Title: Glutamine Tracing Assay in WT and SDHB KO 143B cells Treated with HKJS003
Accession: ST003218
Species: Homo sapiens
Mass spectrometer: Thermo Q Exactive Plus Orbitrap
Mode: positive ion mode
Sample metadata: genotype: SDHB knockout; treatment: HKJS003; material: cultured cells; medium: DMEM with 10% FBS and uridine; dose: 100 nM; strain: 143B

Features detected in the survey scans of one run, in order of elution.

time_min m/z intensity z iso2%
5.43 144.102 3.2e5 - -
5.43 86.094 2.9e5 - -
5.43 154.084 2.3e5 - -
5.43 183.113 1.7e5 - -
5.43 335.106 1.5e5 - -
5.43 175.087 1.3e5 - -
5.43 131.118 9.8e4 - -
5.43 133.094 8.5e4 - -
5.43 148.993 8.2e4 - -
5.43 341.098 7.4e4 - -
5.43 319.055 5.8e4 - -
5.43 88.078 5.3e4 - -
5.43 75.032 4.6e4 - -
5.43 178.119 4.3e4 - -
5.43 163.087 4.3e4 - -
5.43 137.071 4.2e4 - -
5.43 342.096 4.0e4 - -
5.43 217.118 3.7e4 - -
5.43 251.981 3.4e4 - -
5.43 622.410 3.4e4 - -
5.45 168.077 4.8e5 - -
5.45 746.606 1.9e5 1 -
5.45 158.081 1.3e5 - -
5.45 253.129 8.3e4 - -
5.45 157.097 7.1e4 - -
5.45 201.087 6.2e4 - -
5.45 321.112 6.1e4 - -
5.45 720.588 5.1e4 - -
5.45 241.180 4.9e4 - -
5.45 75.094 4.4e4 - -
5.45 244.098 4.0e4 - -
5.45 199.133 2.8e4 - -
5.47 236.124 1.1e5 - -
5.47 248.104 1.0e5 - -
5.47 788.613 9.8e4 1 -
5.47 193.134 7.4e4 - -
5.47 329.142 7.3e4 - -
5.47 150.078 4.4e4 - -
5.47 72.045 4.0e4 - -
5.47 89.060 3.7e4 - -
5.47 142.948 3.7e4 - -
5.47 167.107 3.5e4 - -
5.50 95.061 4.1e5 - -
5.50 152.057 3.2e5 - -
5.50 145.134 6.1e4 - -
5.50 120.102 4.9e4 - -
5.50 124.041 4.5e4 - -
5.50 336.110 2.9e4 - -
5.52 167.093 5.0e5 - -
5.52 222.116 3.6e5 - -
5.52 170.081 2.2e5 - -
5.52 194.085 2.2e5 - -
5.52 121.084 1.9e5 - -
5.52 146.980 1.7e5 - -
5.52 225.111 1.7e5 - -
5.52 162.076 1.4e5 - -
5.52 135.060 1.2e5 - -
5.52 155.129 8.1e4 - -
5.52 416.373 6.5e4 - -
5.52 353.210 4.0e4 - -
5.52 221.074 3.8e4 - -
5.52 158.165 3.4e4 - -
5.52 154.123 3.4e4 - -
5.52 377.326 2.7e4 - -
5.55 198.087 1.4e5 - -
5.55 204.112 1.2e5 - -
5.55 152.071 8.2e4 - -
5.55 424.363 4.7e4 - -
5.55 128.954 4.7e4 - -
5.55 209.069 4.6e4 - -
5.57 208.085 5.6e5 - -
5.57 121.081 4.4e5 - -
5.57 270.072 3.4e5 - -
5.57 247.087 3.0e5 - -
5.57 271.166 2.4e5 - -
5.57 135.067 1.1e5 - -
5.57 212.054 9.5e4 - -
5.57 179.100 8.6e4 - -
5.57 266.062 5.9e4 - -
5.57 263.061 5.9e4 - -
5.57 138.091 4.2e4 - -
5.57 162.079 3.2e4 - -
5.57 610.184 3.2e4 - -
5.59 225.105 5.1e5 - -
5.59 152.057 4.9e5 - -
5.59 219.098 3.7e5 - -
5.59 76.076 2.9e5 - -
5.59 208.098 2.9e5 - -
5.59 241.080 2.8e5 - -
5.59 177.090 2.8e5 - -
5.59 357.203 2.3e5 - -
5.59 85.029 2.3e5 - -
5.59 204.133 1.7e5 - -
5.59 268.104 1.3e5 - -
5.59 306.060 9.8e4 - -
5.59 169.097 9.3e4 - -
5.59 158.173 6.8e4 - -
5.59 746.569 4.6e4 - -
5.59 257.053 4.6e4 - -
5.59 179.087 4.5e4 - -
5.62 290.086 2.6e5 - -
5.62 180.028 2.5e5 - -
5.62 154.087 1.5e5 - -
5.62 105.045 9.1e4 - -
5.62 202.119 8.0e4 - -
5.62 164.070 7.6e4 - -
5.62 113.071 5.4e4 - -
5.62 702.536 4.7e4 - -
5.62 180.102 4.7e4 - -
5.62 192.102 4.4e4 - -
5.62 119.086 4.3e4 - -
5.62 398.174 4.0e4 - -
5.64 132.112 2.1e5 - -
5.64 174.014 1.1e5 - -
5.64 239.106 9.8e4 - -
5.64 514.313 7.2e4 - -
5.64 87.092 7.1e4 - -
5.64 221.054 5.6e4 - -
5.64 129.066 5.1e4 - -
5.66 137.046 5.9e5 - -
5.66 200.049 2.6e5 - -
5.66 139.040 2.5e5 - -
5.66 140.037 1.7e5 - -
5.66 86.103 1.4e5 - -
5.66 132.053 1.4e5 - -
5.66 86.071 8.6e4 - -
5.66 97.065 7.3e4 - -
5.66 86.088 7.2e4 - -
5.66 99.092 6.5e4 - -
5.69 80.050 4.8e5 - -
5.69 118.092 2.6e5 - -
5.69 79.042 2.3e5 - -
5.69 85.029 2.0e5 - -
5.69 293.064 1.8e5 - -
5.69 309.038 1.1e5 - -
5.69 205.121 1.1e5 - -
5.69 300.121 1.0e5 - -
5.69 247.093 9.5e4 - -
5.69 388.342 8.4e4 - -
5.69 184.073 6.2e4 - -
5.71 291.070 5.7e5 - -
5.71 144.982 3.1e5 - -
5.71 307.044 2.8e5 - -
5.71 370.234 1.6e5 - -
5.71 269.088 1.5e5 - -
5.71 115.076 1.4e5 - -
5.71 174.132 1.3e5 - -
5.71 70.074 9.3e4 - -
5.71 205.120 8.0e4 - -
5.71 413.141 5.5e4 - -
5.74 118.082 5.1e5 - -
5.74 118.082 3.6e5 - -
5.74 118.068 1.4e5 - -
5.74 82.066 1.2e5 - -
5.74 294.061 1.2e5 - -
5.74 219.080 1.0e5 - -
5.74 107.061 8.6e4 - -
5.74 136.031 7.8e4 - -
5.74 371.163 7.8e4 - -
5.76 150.064 3.1e5 - -
5.76 132.092 2.3e5 - -
5.76 86.101 1.5e5 - -
5.76 132.115 1.4e5 - -
5.76 118.103 1.1e5 - -
5.76 86.072 9.1e4 - -
5.76 312.111 8.9e4 - -
5.76 317.150 8.7e4 - -
5.76 86.105 8.3e4 - -
5.76 231.098 7.8e4 - -
5.76 208.133 6.5e4 - -
5.76 147.078 6.4e4 - -
5.76 164.092 6.2e4 - -
5.76 174.113 6.0e4 - -
5.76 303.123 5.5e4 - -
5.78 194.022 4.4e5 - -
5.78 172.040 1.9e5 - -
5.78 132.114 1.8e5 - -
5.78 257.147 1.5e5 - -
5.78 106.087 1.3e5 - -
5.78 188.060 1.1e5 - -
5.78 91.055 9.2e4 - -
5.78 214.099 8.3e4 - -
5.78 252.049 6.2e4 - -
5.78 248.124 5.9e4 - -
5.81 235.165 1.5e5 - -
5.81 105.037 1.1e5 - -
5.81 334.093 1.0e5 - -
5.81 147.064 9.4e4 - -
5.81 85.011 9.3e4 - -
5.81 156.042 7.4e4 - -
5.81 100.022 7.3e4 - -
5.81 167.091 6.8e4 - -
5.83 140.068 2.1e5 - -
5.83 134.031 1.7e5 - -
5.83 105.001 1.3e5 - -
5.83 355.029 1.2e5 - -
5.83 105.045 9.7e4 - -
5.83 143.073 9.6e4 - -
5.83 258.109 9.1e4 - -
5.83 228.036 8.9e4 - -
5.83 115.022 8.5e4 - -
5.83 189.067 8.3e4 - -
5.83 532.440 8.2e4 - -
5.83 105.053 7.6e4 - -
5.85 144.081 4.7e5 1 -
5.85 170.060 2.1e5 - -
5.85 206.095 1.4e5 - -
5.85 105.050 9.8e4 - -
5.85 99.056 9.0e4 - -
5.85 118.099 8.9e4 - -
5.85 371.193 7.6e4 - -
5.88 118.091 5.3e5 - -
5.88 132.081 3.8e5 - -
5.88 243.053 2.9e5 - -
5.88 126.067 1.5e5 - -
5.88 91.055 1.1e5 - -
5.88 84.045 1.0e5 - -
5.88 130.065 1.0e5 - -
5.88 131.086 8.3e4 - -
5.88 217.077 6.2e4 - -
5.88 475.133 5.0e4 - -
5.88 268.104 4.1e4 - -
5.90 178.074 3.5e5 - -
5.90 189.087 3.4e5 - -
5.90 220.087 2.7e5 - -
5.90 130.050 2.2e5 - -
5.90 176.038 1.2e5 - -
5.90 155.154 1.1e5 - -
5.90 368.425 6.0e4 - -
5.90 89.068 3.6e4 - -
5.93 220.118 5.6e5 - -
5.93 248.149 4.3e5 1 28
5.93 211.069 2.0e5 - -
5.93 275.102 8.5e4 - -
5.93 265.035 7.8e4 - -
5.93 195.095 7.8e4 - -
5.93 167.093 6.7e4 - -
5.93 117.057 5.4e4 - -
5.93 195.138 4.7e4 - -
5.93 130.123 4.5e4 - -
5.93 165.068 4.4e4 - -
5.93 213.094 4.4e4 - -
5.93 94.046 3.8e4 - -
5.95 234.054 1.3e5 - -
5.95 253.119 1.2e5 - -
5.95 174.124 1.1e5 - -
5.95 166.108 9.2e4 - -
5.95 158.173 7.4e4 - -
5.95 172.061 7.2e4 - -
5.95 261.121 6.8e4 - -
5.95 255.126 3.9e4 - -
5.97 227.064 1.1e5 - -
5.97 186.149 7.6e4 - -
5.97 100.051 7.5e4 - -
5.97 180.081 7.0e4 - -
5.97 234.015 6.0e4 - -
6.00 194.031 1.4e5 - -
6.00 286.661 6.9e4 - -
6.00 101.071 5.5e4 - -
6.00 445.165 4.9e4 - -
6.00 403.112 4.5e4 - -
6.00 289.054 4.0e4 - -
6.00 380.337 4.0e4 - -
6.00 181.122 4.0e4 - -
6.00 174.113 3.4e4 - -
6.02 220.118 3.6e5 - -
6.02 192.024 3.1e5 - -
6.02 322.187 7.7e4 - -
6.02 89.072 6.6e4 - -
6.02 208.118 6.5e4 - -
6.02 229.071 5.4e4 - -
6.02 149.060 3.5e4 - -
6.05 280.139 1.5e5 - -
6.05 121.040 1.3e5 - -
6.05 302.121 1.0e5 - -
6.05 237.087 8.3e4 - -
6.05 119.016 8.3e4 - -
6.05 222.112 6.9e4 - -
6.05 132.166 4.0e4 - -
6.05 123.081 3.3e4 - -
6.05 184.133 2.6e4 - -
6.07 138.055 3.5e5 - -
6.07 160.108 9.7e4 - -
6.07 385.256 4.0e4 - -
6.07 293.115 4.0e4 - -
6.07 551.632 3.0e4 - -
6.07 236.165 2.6e4 - -
6.10 488.177 4.0e4 - -
6.10 130.163 4.0e4 - -
6.10 207.998 3.8e4 - -
6.10 212.118 3.4e4 - -
6.10 108.081 3.0e4 - -
6.10 283.175 2.9e4 - -
6.12 168.066 5.5e4 - -
6.12 124.044 4.0e4 - -
6.12 610.185 2.7e4 - -
6.14 267.072 2.2e5 - -
6.14 271.133 1.0e5 - -
6.14 150.078 7.8e4 - -
6.14 283.046 5.5e4 - -
6.14 152.107 3.2e4 - -
6.17 244.093 5.7e5 1 -
6.17 113.048 4.5e5 - -
6.17 178.087 1.9e5 - -
6.17 282.049 1.7e5 - -
6.17 228.098 1.7e5 - -
6.17 245.090 1.6e5 - -
6.17 487.179 6.8e4 - -
6.17 288.057 4.9e4 - -
6.17 151.035 4.7e4 - -
6.17 477.163 4.7e4 - -
6.17 178.036 3.1e4 - -
6.17 159.100 2.8e4 - -
6.17 97.040 2.7e4 - -
6.17 198.113 2.7e4 - -
6.17 512.417 2.6e4 - -
6.19 205.119 7.8e4 - -
6.19 184.072 7.1e4 - -
6.19 113.054 6.9e4 - -
6.19 186.113 4.9e4 - -
6.19 468.390 3.4e4 - -
6.19 385.179 3.4e4 - -
6.19 234.918 3.3e4 - -
6.19 377.229 3.1e4 - -
6.19 312.363 3.0e4 - -
6.22 157.061 1.5e5 - -
6.22 141.051 5.4e4 - -
6.22 168.946 4.9e4 - -
6.22 186.944 4.8e4 - -
6.22 393.298 3.0e4 - -
6.24 182.048 2.3e5 - -
6.24 170.118 2.3e5 - -
6.24 124.041 8.5e4 - -
6.24 122.007 6.1e4 - -
6.24 301.143 6.0e4 - -
6.24 212.129 4.6e4 - -
6.24 140.959 4.1e4 - -
6.24 758.222 3.4e4 - -
6.27 144.928 2.2e5 - -
6.27 152.056 1.0e5 - -
6.27 146.027 9.1e4 - -
6.27 193.122 9.1e4 - -
6.27 708.512 4.7e4 - -
6.27 367.143 4.7e4 - -
6.27 115.095 4.1e4 - -
6.27 166.975 3.8e4 - -
6.27 104.037 3.5e4 - -
6.27 167.082 3.2e4 - -
6.29 215.158 4.7e4 - -
6.29 226.012 4.2e4 - -
6.29 97.992 3.2e4 - -
6.29 536.374 2.8e4 - -
6.29 100.022 2.8e4 - -
6.31 204.134 5.6e5 1 -
6.31 220.118 4.8e5 - -
6.31 204.123 3.8e5 - -
6.31 187.108 3.8e5 - -
6.31 170.081 2.1e5 - -
6.31 199.015 1.3e5 - -
6.31 74.095 9.3e4 - -
6.31 114.128 7.6e4 - -
6.31 168.069 6.8e4 - -
6.31 186.124 6.3e4 - -
6.31 168.077 5.9e4 - -
6.31 139.988 5.9e4 - -
6.31 212.033 5.6e4 - -
6.31 198.017 5.2e4 - -
6.31 194.067 4.4e4 - -
6.31 424.363 4.0e4 - -
6.31 305.112 3.9e4 - -
6.31 121.084 3.5e4 - -
6.31 432.281 3.4e4 - -
6.31 147.055 2.8e4 - -
6.34 70.066 2.5e5 - -
6.34 238.012 1.3e5 - -
6.34 78.956 4.3e4 - -
6.34 234.185 2.9e4 - -
6.34 283.175 2.9e4 - -
6.34 163.112 2.8e4 - -
6.34 169.097 2.8e4 - -
6.34 285.137 2.8e4 - -
6.36 194.048 5.6e5 1 -
6.36 288.228 1.0e5 - -
6.36 74.095 8.9e4 - -
6.36 188.105 8.4e4 - -
6.36 267.059 8.2e4 - -
6.36 277.200 7.1e4 - -
6.36 158.027 7.1e4 - -
6.36 405.200 5.4e4 - -
6.36 162.113 4.5e4 - -
6.36 217.068 3.6e4 - -
6.36 167.107 3.5e4 - -
6.36 164.930 3.4e4 - -
6.39 115.123 5.6e5 - -
6.39 221.075 1.1e5 - -
6.39 174.039 1.1e5 - -
6.39 74.024 8.1e4 - -
6.39 250.180 7.3e4 - -
6.39 216.049 6.2e4 - -
6.39 341.182 5.6e4 - -
